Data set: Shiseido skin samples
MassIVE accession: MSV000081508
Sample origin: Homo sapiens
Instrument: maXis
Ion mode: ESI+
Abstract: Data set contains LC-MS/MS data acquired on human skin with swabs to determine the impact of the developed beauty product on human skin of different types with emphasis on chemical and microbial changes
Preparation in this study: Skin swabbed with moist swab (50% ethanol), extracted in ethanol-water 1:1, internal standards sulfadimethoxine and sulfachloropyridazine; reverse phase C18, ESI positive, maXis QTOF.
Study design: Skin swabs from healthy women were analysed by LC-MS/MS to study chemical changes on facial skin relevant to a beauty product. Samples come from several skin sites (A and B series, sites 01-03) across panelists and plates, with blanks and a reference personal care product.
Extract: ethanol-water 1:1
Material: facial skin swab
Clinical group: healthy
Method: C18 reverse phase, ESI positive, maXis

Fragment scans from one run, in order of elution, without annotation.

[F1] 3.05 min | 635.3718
133.086:927 133.118:354 177.107:331 239.145:244 260.095:224 265.168:217 284.176:269 291.177:237 349.042:287 374.180:187 401.279:229 402.929:212 403.157:259 439.861:259 455.421:184 495.794:259 559.323:179 582.503:234 618.204:252 633.023:247 633.842:182 635.380:999

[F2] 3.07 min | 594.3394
96.090:312 133.084:273 145.065:237 147.046:999 148.049:552 161.058:258 276.122:225 403.224:231 409.135:276 419.116:312 428.881:258 442.923:228 443.433:273 467.940:249 472.111:363 479.251:297 498.276:261 527.590:459 534.346:249 541.316:528 542.307:561 550.297:414

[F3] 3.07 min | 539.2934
165.057:587 185.122:510 209.130:580 221.100:719 222.145:566 230.073:636 236.936:748 238.037:566 286.101:475 317.803:999 326.043:524 353.937:573 359.689:901 361.229:580 373.173:803 401.170:628 462.936:727 467.904:622 471.265:482 516.497:999 519.011:957 533.666:608

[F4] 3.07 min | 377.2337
86.097:514 149.055:508 167.069:999 167.175:461 200.041:455 201.010:633 204.007:491 205.107:479 209.027:532 228.190:562 229.155:491 236.161:591 242.907:627 247.074:603 255.777:627 256.883:715 266.118:550 310.083:639 339.113:639 366.159:467 370.169:573 375.232:656

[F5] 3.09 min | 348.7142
89.059:963 133.085:999 134.090:54 166.090:119 175.094:68 177.111:597 186.115:30 188.100:104 195.124:35 199.122:111 210.113:44 219.124:36 221.139:171 232.129:44 243.151:53 254.135:37 265.167:87 283.173:122 309.185:63 327.200:125 340.213:58 340.711:51

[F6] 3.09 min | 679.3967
89.059:296 107.071:75 133.085:999 175.095:110 177.111:738 190.142:47 205.154:47 221.139:338 239.152:63 265.175:102 283.176:78 309.180:65 327.195:125 353.212:79 371.229:184 397.237:57 398.250:55 399.256:47 441.275:82 594.780:50 635.381:60 636.393:48

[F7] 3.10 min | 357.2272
89.060:791 133.086:824 144.080:325 166.091:240 177.112:673 188.101:419 189.044:301 196.082:250 207.054:392 210.115:315 221.136:337 227.104:213 227.174:355 233.074:355 251.080:475 262.127:345 283.171:250 321.117:413 337.168:999 337.671:351 340.210:543 351.193:516

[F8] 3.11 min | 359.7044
89.067:223 133.092:389 183.076:142 199.175:313 217.114:153 227.126:142 227.175:999 229.871:158 240.106:161 245.065:207 245.183:190 252.951:178 254.169:131 263.077:578 275.861:157 276.150:157 280.927:161 291.049:165 320.894:147 337.172:334 340.206:161 351.195:481

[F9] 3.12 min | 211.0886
170.939:79 173.966:379 195.124:999

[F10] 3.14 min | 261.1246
89.058:339 104.906:99 157.046:290 174.070:475 184.019:237 187.025:310 207.051:165 213.779:270 214.950:333 218.106:567 225.061:178 233.077:330 234.075:280 240.113:999 242.094:76 245.030:214 251.090:251 256.867:264

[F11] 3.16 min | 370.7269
89.058:574 102.071:93 107.070:49 124.080:42 133.085:999 134.086:48 144.074:60 155.096:55 164.101:45 166.086:115 177.111:462 188.102:69 195.124:45 199.123:81 210.115:56 221.139:118 239.146:49 243.150:59 265.159:62 283.174:125 327.200:61 362.727:69

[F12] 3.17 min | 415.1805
189.043:123 207.058:118 233.067:362 242.044:76 242.097:58 243.871:62 251.085:120 262.124:68 277.095:153 326.234:67 328.143:56 348.155:121 357.178:66 370.167:97 381.193:203 381.687:83 382.198:72 390.899:68 392.187:999 392.690:486 393.188:180 393.690:60

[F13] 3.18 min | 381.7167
89.059:544 102.068:73 107.068:39 124.082:40 133.085:999 155.099:79 164.102:31 175.095:34 177.112:504 195.117:34 221.136:140 243.150:42 265.165:59 283.173:94 327.196:40

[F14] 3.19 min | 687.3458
149.049:868 181.047:408 191.150:408 204.131:351 229.025:377 422.193:500 490.522:543 556.746:377 576.303:434 582.032:487 610.714:359 616.479:346 617.734:807 622.067:351 623.227:333 646.862:456 655.603:377 669.353:999 683.623:447 684.245:412 684.435:850 685.429:451

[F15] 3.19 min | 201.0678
152.952:999 156.135:927 157.083:674 167.102:457 183.958:734

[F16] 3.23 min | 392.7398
89.059:541 89.080:60 133.084:999 135.105:65 142.086:79 155.102:68 177.111:472 189.040:60 199.123:65 210.112:66 217.096:117 221.136:193 239.144:116 261.164:69 283.175:203 302.843:71 327.206:91 350.158:82 357.410:60 371.229:135 384.228:113 385.237:71

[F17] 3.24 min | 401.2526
133.083:999 149.011:220 177.111:368 196.090:204 217.100:244 219.132:225 221.123:204 231.099:335 233.049:279 237.068:225 243.145:227 253.133:281 264.203:206 283.177:251 290.177:249 298.328:274 323.864:197 376.198:396 381.208:401 384.244:272 392.742:199 395.225:706

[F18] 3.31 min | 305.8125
133.084:167 143.067:184 152.056:167 161.064:108 174.071:301 183.076:290 189.043:331 190.045:101 196.083:335 205.086:140 207.051:444 218.099:480 221.069:106 233.067:836 234.074:106 240.110:384 251.079:952 262.124:137 271.125:153 277.095:999 284.131:110 295.103:194

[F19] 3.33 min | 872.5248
133.049:902 134.050:181 156.061:170 175.044:186 177.062:999 183.091:210 221.073:371 263.081:155 333.001:172 397.125:192 399.686:214 401.069:188 530.171:184 593.202:177 613.174:199 676.204:305 762.613:146 767.931:150 793.677:186 855.283:880 856.286:608 869.967:148

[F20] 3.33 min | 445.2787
89.034:440 133.048:999 144.040:98 174.023:126 177.062:539 188.047:165 196.029:135 210.059:115 218.036:125 221.080:161 233.005:112 240.046:186 262.051:89 277.014:107 283.092:102 321.033:87 425.102:228 428.146:230 436.657:125 437.097:91 437.148:112 439.131:440

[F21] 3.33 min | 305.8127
121.008:308 134.966:337 152.017:999 162.987:321 192.997:333 209.007:292 210.967:349 217.030:354 220.052:444 234.000:267 239.971:238 242.785:115 251.883:243 268.799:148 277.021:201 284.068:267 288.834:218

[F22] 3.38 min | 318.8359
89.034:999 174.025:661 177.063:805 178.009:618 210.050:970 230.907:618 247.014:510 251.013:474 252.016:474 255.981:518 260.161:144 260.716:144 260.837:597 272.053:611 277.020:474 279.938:453 300.989:611 302.986:733

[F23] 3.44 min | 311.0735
92.050:34 108.044:230 154.058:49 155.070:130 156.010:553 156.075:999 157.012:66 157.079:77 158.007:46 173.054:87 218.023:105 230.081:66 236.037:31 245.103:231 246.109:47

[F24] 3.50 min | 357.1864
87.069:52 89.059:700 102.068:137 124.080:170 133.086:999 134.086:86 139.050:62 146.092:102 155.097:94 173.104:59 175.089:90 177.086:108 177.112:414 193.066:56 199.124:51 220.096:60 239.145:77 240.152:59 266.963:48 283.179:293 327.198:109 336.208:55

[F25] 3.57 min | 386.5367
80.055:55 87.043:31 89.059:617 102.066:93 107.070:47 124.080:69 131.069:33 133.085:999 134.089:83 146.093:65 155.098:55 164.108:45 175.097:57 177.110:462 195.121:30 199.125:98 221.135:130 239.146:77 265.163:70 271.129:33 283.173:182 327.200:37

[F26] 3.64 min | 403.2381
82.099:95 87.047:165 89.058:909 102.066:118 107.073:134 117.090:112 133.084:960 134.091:161 146.089:242 177.110:999 178.186:135 219.124:100 221.137:228 239.237:125 251.075:123 275.064:103 283.172:193 293.078:127 327.204:157 333.913:187 371.220:104 375.168:174

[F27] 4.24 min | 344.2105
95.082:148 133.061:999 134.060:156 184.167:461 190.081:140 206.140:138 212.163:878 213.168:275 224.205:211 240.223:127 251.106:160 253.070:242 263.082:119 269.180:167 270.191:213 278.924:184 281.132:123 323.387:196 323.861:196 326.207:117 342.088:156 342.288:113

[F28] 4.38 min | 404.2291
89.062:97 90.062:68 103.075:397 117.092:114 133.085:57 147.100:111 175.027:58 177.112:63 192.134:57 196.089:72 199.087:74 207.049:74 221.072:62 270.241:175 271.253:56 329.196:141 333.187:78 343.814:60 385.004:59 389.216:63 401.723:119 404.235:999

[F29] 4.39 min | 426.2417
103.074:999 117.088:253 133.086:218 137.093:119 147.099:395 158.089:186 161.115:315 165.107:139 174.071:137 177.111:232 184.115:139 205.146:161 209.126:316 273.130:122 331.170:139 333.205:172 398.215:124 403.232:125 416.258:122 423.735:235 423.783:157 424.271:193

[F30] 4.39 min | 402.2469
81.072:195 87.080:233 103.073:999 103.089:193 117.092:468 118.095:466 133.083:272 147.102:689 177.116:728 187.111:237 191.121:301 199.096:291 202.117:265 224.131:200 231.134:217 233.067:223 235.083:196 247.077:202 262.810:223 270.243:359 333.186:214 388.213:193

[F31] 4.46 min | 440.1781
97.032:796 97.066:574 103.079:826 107.100:537 117.091:968 133.086:999 134.084:629 147.099:783 186.984:635 195.015:610 200.998:462 226.227:500 231.049:462 235.148:647 245.073:759 303.804:709 352.866:567 410.220:500 423.298:783 433.097:629 435.340:962 437.236:604

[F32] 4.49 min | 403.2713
226.215:999 227.218:141 270.240:216 284.221:66

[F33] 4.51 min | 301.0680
133.082:573 189.101:712 209.047:491 211.200:721 226.223:229 242.924:975 253.255:958 255.152:631 256.127:565 267.254:458 267.910:573 277.982:524 283.169:729 283.178:794 284.171:106 290.110:999 291.900:581 292.903:295 296.116:655 299.207:336

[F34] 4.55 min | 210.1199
107.050:184 111.081:191 127.100:282 128.071:156 149.061:181 163.028:138 181.121:163 183.104:145 193.096:83 195.122:331 201.118:420 210.122:999

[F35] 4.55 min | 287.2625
111.080:53 126.101:50 165.160:35 166.045:41 221.081:55 226.215:999 226.242:75 227.223:107 228.234:49 246.091:31 248.041:37 251.072:37 254.103:45 267.251:46 270.243:255 271.239:38

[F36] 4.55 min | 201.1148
102.089:403 128.077:324 157.065:278 170.116:516 172.127:414 176.969:369 179.130:613 181.119:465 185.105:647 192.114:545 201.117:999

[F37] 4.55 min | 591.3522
89.058:216 103.076:999 117.090:794 121.136:110 131.103:140 133.086:124 147.099:584 161.113:221 175.095:120 175.127:134 177.111:273 178.116:134 191.127:274 205.149:124 217.119:165 222.153:114 243.126:145 363.197:113 425.275:118 439.762:105 491.284:111 587.853:122

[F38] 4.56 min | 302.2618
83.046:36 90.056:41 102.088:37 119.080:51 183.167:78 185.010:41 200.210:36 226.216:689 227.215:126 236.236:144 246.226:69 248.240:77 249.241:59 255.241:54 264.230:88 266.247:999 267.247:86 283.178:57 284.221:108 284.258:207 285.263:108 302.264:151

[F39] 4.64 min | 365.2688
126.052:224 240.231:517 241.231:65 262.210:480 263.216:74 307.270:999 308.272:154

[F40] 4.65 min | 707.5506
103.078:409 117.086:406 147.102:857 155.103:455 177.118:416 190.081:309 218.092:309 233.177:416 270.240:349 272.188:313 300.188:373 353.008:306 365.277:999 381.236:633 427.272:295 461.817:338 499.823:359 501.552:331 533.930:284 613.695:299 616.440:288 707.551:960

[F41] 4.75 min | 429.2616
89.058:48 102.071:47 115.048:264 133.060:497 147.102:48 172.066:87 183.173:114 190.081:999 200.062:54 212.200:61 229.090:115 230.091:73 240.195:433 241.202:86 297.215:351 298.220:60 309.235:53 350.860:47 354.237:390 355.231:46 411.257:91 427.245:81

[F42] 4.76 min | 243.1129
201.904:437 206.193:629 208.045:274 214.122:577 215.089:293 225.008:312 234.089:475 234.112:999 234.250:524 236.109:663 240.922:495

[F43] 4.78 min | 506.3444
87.046:283 89.057:441 90.064:235 103.076:875 115.084:306 117.092:288 124.078:248 129.090:246 131.068:365 133.084:600 147.099:999 162.111:341 165.079:297 175.099:405 177.110:562 191.120:255 249.164:310 326.711:244 327.196:235 353.224:410 364.799:235 498.506:292

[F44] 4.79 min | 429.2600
103.066:393 117.088:315 145.060:467 166.071:513 192.083:373 195.107:428 202.102:439 210.106:478 234.082:455 237.057:315 279.188:999 292.904:361 310.907:486 341.183:393 370.872:315 373.052:354 380.836:323 386.963:330 390.057:354 418.087:377 422.904:358 426.748:525

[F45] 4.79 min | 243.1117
179.102:537 190.032:773 195.791:170 205.083:707 213.934:999 217.937:669 240.854:160

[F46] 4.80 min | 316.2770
197.188:67 250.252:165 260.236:40 278.247:67 280.262:999 281.266:193 298.271:257 299.273:52

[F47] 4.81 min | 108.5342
87.775:54 92.251:315 97.509:236 98.513:999 98.640:151 100.826:285

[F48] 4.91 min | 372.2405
76.039:64 117.090:40 131.106:33 133.060:999 134.060:65 183.171:83 190.084:60 212.197:90 226.212:32 240.194:564 240.233:39 241.195:78 297.213:174 354.240:48

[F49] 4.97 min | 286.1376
135.043:133 143.049:150 171.044:63 188.101:41 194.904:122 201.055:999 202.050:161 205.009:120 220.081:96 230.929:115 250.223:144 250.249:76 251.248:124 264.919:35 266.947:320 267.193:166 268.267:336 268.941:157 269.176:163 284.209:41

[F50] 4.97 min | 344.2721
85.028:562 95.083:557 99.042:546 107.051:422 115.080:291 123.010:676 124.036:447 147.099:515 226.213:978 230.937:317 231.140:375 240.230:999 246.869:614 268.899:453 272.841:177 285.200:177 297.256:562 300.913:323 306.279:385 306.677:219 309.134:406 327.204:806

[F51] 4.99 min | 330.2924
109.106:66 124.158:56 227.218:42 228.232:109 256.181:75 264.267:301 265.266:50 272.917:49 274.892:53 275.252:56 276.264:73 276.900:56 277.226:49 292.265:83 293.213:43 294.237:43 294.279:999 295.280:467 299.907:46 312.292:158 314.832:54 323.392:42

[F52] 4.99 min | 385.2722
147.079:205 226.219:838 234.864:324 241.192:185 260.914:183 270.244:388 286.808:143 287.144:158 287.268:999 288.271:559 329.882:208 330.849:220 344.928:228 359.238:183 365.247:111 365.869:180 368.255:166 368.868:54 368.907:139 373.216:245 383.267:119 383.324:96

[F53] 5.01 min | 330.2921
98.110:45 111.119:51 129.046:50 219.196:38 239.208:49 251.090:42 253.902:41 257.077:43 264.273:139 274.264:40 276.206:54 292.267:102 293.209:43 294.278:999 295.279:212 302.224:52 306.903:40 312.290:211 313.229:41 313.287:151 320.926:59 322.939:52

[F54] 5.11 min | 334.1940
95.086:287 109.100:246 109.992:186 133.057:824 134.010:145 157.098:117 165.175:130 183.177:609 212.198:201 215.176:122 240.195:850 250.129:137 274.166:301 275.170:141 296.285:203 309.181:358 310.178:210 315.224:257 316.176:185 316.692:165 327.192:999 328.198:162

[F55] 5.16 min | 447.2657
89.062:669 103.074:411 117.092:676 131.107:561 147.101:574 151.080:428 161.118:793 175.131:450 185.906:470 189.063:382 191.133:428 203.773:375 239.124:405 239.170:401 251.916:379 259.096:421 278.158:372 387.873:346 421.341:431 429.873:405 444.767:999 445.273:552

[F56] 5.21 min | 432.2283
87.046:205 103.076:621 117.091:211 119.083:853 127.076:150 133.084:544 135.077:492 147.104:444 161.116:311 171.108:197 173.079:303 194.109:197 232.874:176 277.096:175 281.134:203 310.165:158 345.412:168 404.343:167 412.812:163 415.209:999 416.205:361 420.231:152

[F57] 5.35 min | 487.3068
89.060:472 101.060:110 103.075:999 117.090:793 131.105:207 133.086:709 143.103:84 147.099:642 148.104:89 161.117:243 175.130:306 177.112:301 191.128:216 205.146:114 235.152:87 249.169:193 263.178:93 267.175:130 293.199:149 417.246:95 485.269:237 485.768:198

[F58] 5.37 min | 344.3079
94.061:49 133.103:40 134.089:55 207.211:30 215.961:66 227.249:35 240.227:60 243.238:48 256.110:52 261.875:40 273.046:42 278.282:172 279.289:46 290.278:39 301.074:33 308.293:999 309.300:142 326.303:274 327.201:107 337.164:42 344.307:142

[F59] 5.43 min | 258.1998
76.039:999 95.084:93 109.100:69 183.172:601 184.177:65

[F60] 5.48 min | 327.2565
226.215:999 227.221:124 299.264:98

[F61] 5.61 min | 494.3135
87.040:127 89.058:296 101.057:159 103.076:681 117.091:999 131.106:183 133.084:650 147.102:367 161.115:356 172.107:135 173.117:175 175.130:180 177.110:515 191.129:395 201.134:131 205.140:295 213.107:197 221.138:132 241.139:137 263.186:141 359.209:156 492.309:124

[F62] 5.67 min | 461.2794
103.076:999 117.092:832 118.094:246 131.103:408 133.085:688 147.101:291 161.115:741 175.134:364 179.115:225 194.118:192 199.091:192 201.125:230 213.110:481 221.135:222 247.110:189 297.189:195 327.203:194 357.217:350 408.878:209 458.275:276 458.802:595 459.303:400

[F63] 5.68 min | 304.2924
90.944:62 91.055:663 91.078:52 212.235:999 213.242:302 213.962:59 260.144:54 284.994:61
